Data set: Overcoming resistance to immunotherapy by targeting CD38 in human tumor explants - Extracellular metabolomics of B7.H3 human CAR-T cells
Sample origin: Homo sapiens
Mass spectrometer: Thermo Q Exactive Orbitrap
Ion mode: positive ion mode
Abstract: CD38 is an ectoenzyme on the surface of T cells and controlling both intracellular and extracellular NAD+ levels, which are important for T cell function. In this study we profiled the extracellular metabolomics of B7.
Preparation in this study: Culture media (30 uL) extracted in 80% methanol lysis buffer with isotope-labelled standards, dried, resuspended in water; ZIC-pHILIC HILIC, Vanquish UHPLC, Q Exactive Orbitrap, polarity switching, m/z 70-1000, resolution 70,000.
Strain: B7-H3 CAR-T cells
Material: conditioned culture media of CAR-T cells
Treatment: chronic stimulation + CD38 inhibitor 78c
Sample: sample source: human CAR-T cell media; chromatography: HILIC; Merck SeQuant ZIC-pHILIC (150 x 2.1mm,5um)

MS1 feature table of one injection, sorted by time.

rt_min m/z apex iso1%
8.88 84.044 1.4e6 -
8.88 78.067 9.0e5 -
8.88 289.041 6.4e5 -
8.90 184.073 3.4e6 -
8.90 164.085 3.3e6 -
8.90 139.098 2.8e6 -
8.90 259.107 2.1e6 -
8.90 125.000 2.1e6 -
8.90 660.064 1.7e6 -
8.90 120.081 1.7e6 -
8.90 107.065 1.7e6 -
8.90 140.082 1.6e6 -
8.90 93.045 1.4e6 -
8.90 582.273 1.2e6 -
8.90 505.048 1.0e6 -
8.90 200.041 9.2e5 -
8.90 115.050 7.9e5 -
8.90 204.098 7.4e5 -
8.92 133.063 3.4e6 -
8.92 233.077 2.4e6 -
8.92 291.160 2.3e6 -
8.92 445.163 2.3e6 -
8.92 196.064 2.2e6 -
8.92 263.146 1.7e6 -
8.92 187.069 1.5e6 -
8.92 389.179 1.1e6 -
8.92 194.033 8.8e5 -
8.92 163.098 8.7e5 -
8.92 179.037 7.8e5 -
8.94 258.121 2.3e6 -
8.94 258.092 1.5e6 -
8.94 156.027 1.2e6 -
8.94 184.097 1.1e6 -
8.94 138.066 1.1e6 -
8.94 220.118 7.7e5 -
8.94 284.106 7.1e5 -
8.96 336.087 2.9e6 -
8.96 280.092 2.1e6 -
8.96 202.108 2.0e6 -
8.96 362.084 1.3e6 -
